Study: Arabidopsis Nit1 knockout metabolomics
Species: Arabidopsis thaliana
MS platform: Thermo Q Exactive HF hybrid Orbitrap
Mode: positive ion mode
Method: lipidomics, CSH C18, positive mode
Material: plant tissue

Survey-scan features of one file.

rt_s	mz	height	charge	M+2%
40	1052.829	4.6e5	1	-
40	1052.580	3.5e5	2	-
41	271.144	1.5e6	-	-
41	271.170	4.6e5	-	-
41	437.194	9.0e5	1	-
41	453.168	4.0e5	-	-
41	301.285	3.5e5	-	-
41	484.364	3.2e5	-	-
42	172.170	6.1e5	-	-
42	141.001	2.9e6	1	-
42	256.227	7.0e5	1	-
43	209.154	6.3e5	-	-
43	275.201	5.5e5	-	-
43	359.183	2.7e5	-	-
44	343.227	1.2e6	1	-
44	428.385	1.1e6	1	-
44	363.262	7.8e5	-	-
44	1045.578	5.0e5	-	-
44	420.275	3.7e5	-	-
44	163.133	1.3e6	-	-
45	214.252	1.7e6	-	-
45	504.317	9.7e5	-	-
45	227.201	7.1e5	-	-
45	149.060	5.4e5	-	-
45	332.150	4.5e5	-	-
45	325.238	3.4e5	-	-
45	337.105	3.3e5	-	-
45	315.123	3.1e5	-	-
45	348.326	2.1e6	-	-
45	301.216	1.7e6	-	-
45	460.270	1.6e6	1	-
45	283.206	8.3e5	-	-
45	277.180	7.5e5	-	-
45	230.248	6.9e5	-	-
45	690.435	5.8e5	-	-
45	432.238	5.0e5	-	-
45	378.290	4.9e5	-	-
45	295.191	4.2e5	-	-
45	357.148	3.5e5	-	-
46	293.211	2.5e6	-	-
46	338.269	7.8e5	-	-
46	391.264	6.6e5	-	-
46	1045.327	6.4e5	-	-
46	181.122	6.4e5	-	-
46	276.199	6.3e5	-	-
46	615.405	3.6e5	1	-
46	315.194	3.6e5	-	-
46	316.285	3.5e5	-	-
46	1045.076	3.5e5	1	-
46	688.420	3.1e5	-	-
46	633.416	3.1e5	1	-
46	213.149	3.0e5	-	-
46	237.185	2.7e5	-	-
46	149.023	3.1e6	-	-
46	350.255	1.1e6	1	17
48	146.064	4.8e5	-	-
48	331.217	4.5e5	1	-
50	163.133	1.3e6	-	-
50	220.935	6.6e5	-	-
50	293.211	4.9e5	1	-
52	125.986	4.5e5	-	-
53	599.410	2.1e6	1	11
53	279.102	1.0e6	1	-
53	370.202	5.6e5	1	-
53	322.238	3.1e5	-	-
53	221.117	3.8e5	1	-
53	277.180	2.8e5	-	-
54	391.263	4.3e5	1	-
54	373.253	3.4e5	1	-
55	149.024	3.5e6	-	-
55	518.325	7.9e5	-	-
55	325.144	4.7e5	1	-
56	288.922	4.0e5	-	-
57	316.285	4.5e5	1	-
57	309.221	3.9e5	1	-
58	327.232	1.0e6	1	-
58	316.227	5.0e5	1	-
59	141.001	3.1e6	-	-
59	163.133	1.4e6	-	-
59	304.300	1.1e6	1	-
59	371.163	2.9e5	1	-
59	294.207	1.2e6	1	-
59	221.117	2.9e5	-	-
60	322.238	4.5e5	1	-
60	308.256	3.3e6	1	1
60	267.186	2.4e6	1	-
60	268.264	1.8e6	1	-
61	422.374	8.3e5	1	-
63	367.246	5.9e5	1	-
63	267.173	5.0e5	-	-
63	692.450	2.8e5	1	-
63	520.340	1.7e6	1	5
64	537.304	3.3e5	1	-
65	383.258	1.2e6	1	5
65	478.293	3.6e5	1	-
65	392.301	4.5e5	-	-
66	364.270	8.2e5	1	-
66	347.243	3.8e5	-	-
66	369.225	3.8e5	1	-
66	271.227	2.9e5	1	-
66	615.405	4.4e5	-	-
66	567.294	3.1e5	1	-
67	358.202	2.2e6	1	-
67	335.126	1.2e6	1	-
67	141.001	2.5e6	-	-
67	340.283	4.3e5	1	-
68	318.301	2.6e6	1	-
68	537.304	3.1e5	1	-
69	520.340	1.3e6	1	-
69	820.522	4.0e5	1	-
69	371.249	2.7e5	-	-
69	797.446	2.6e6	1	16
69	792.490	2.1e6	1	18
69	268.194	1.1e6	-	-
69	613.410	7.2e5	1	-
69	466.293	5.1e5	1	-
69	184.100	3.4e5	-	-
70	141.001	2.7e6	-	-
71	397.293	6.3e5	1	-
71	357.300	3.9e5	1	-
72	399.251	1.6e6	1	-
72	385.179	2.8e5	1	-
73	301.141	3.3e6	1	3
73	409.274	2.6e6	1	5
73	366.264	2.9e5	1	-
73	674.440	2.6e6	1	9
73	295.227	2.9e5	-	-
73	257.175	2.8e5	-	-
74	269.209	1.1e6	1	-
74	308.280	3.3e6	1	-
74	292.285	2.5e6	1	-
74	291.253	1.9e6	1	-
74	336.311	5.4e5	-	-
74	383.258	4.3e5	1	-
74	352.306	2.7e5	-	-
75	488.275	1.7e6	1	5
76	418.353	2.0e6	1	4
76	355.285	1.4e6	1	-
76	390.322	1.4e6	1	-
76	373.295	1.1e6	1	-
76	510.257	7.3e5	1	-
76	632.393	2.8e5	-	-
77	281.165	6.7e5	1	-
79	502.317	1.3e6	1	9
79	485.290	6.6e5	1	-
79	1045.327	2.7e6	1	-
79	1045.077	2.1e6	2	-
79	1044.826	1.0e6	-	-
79	530.348	8.3e5	1	-
80	1045.828	1.7e6	1	-
80	663.372	4.4e5	1	-
80	690.434	3.3e5	1	-
81	1048.580	5.9e5	2	-
82	1048.831	7.3e5	2	-
82	271.191	3.1e5	-	-
82	1049.583	3.7e5	-	-
83	496.340	1.7e6	1	5
83	278.894	3.2e5	-	-
84	522.356	3.3e5	1	-
85	409.274	1.8e6	1	4
85	302.306	3.1e5	-	-
85	784.477	1.7e6	1	11
85	390.322	1.3e6	1	-
85	672.424	1.2e6	1	9
85	418.353	9.3e5	1	-
85	355.285	5.7e5	1	-
85	454.293	5.4e5	1	-
85	373.295	5.1e5	1	-
85	291.232	3.6e5	1	-
88	332.331	2.5e6	1	-
88	273.206	6.6e5	1	-
88	615.246	3.7e5	1	22
89	141.001	3.2e6	1	-
89	349.253	1.0e6	-	-
90	300.290	5.4e5	1	-
91	163.133	1.3e6	-	-
91	375.322	3.1e5	1	-
91	820.522	5.8e5	1	12
91	228.232	5.1e5	-	-
91	619.436	5.0e5	1	9
91	214.148	2.7e5	-	-
92	825.477	6.6e5	1	-
92	403.233	4.9e5	1	-
92	425.215	3.8e5	-	-
92	448.291	2.9e5	-	-
92	810.559	2.8e5	1	-
92	305.248	1.2e6	1	-
92	618.428	2.8e5	-	-
93	1041.329	1.6e6	1	-
93	1041.079	1.3e6	2	-
93	1041.830	8.2e5	-	-
93	722.506	7.2e5	1	-
93	766.532	4.5e5	1	-
93	801.476	4.3e5	1	20
93	679.484	3.6e5	-	-
93	1040.828	3.3e5	-	-
93	293.248	1.9e6	1	-
93	634.453	6.8e5	1	-
93	678.482	5.1e5	-	-
93	663.372	5.0e5	1	-
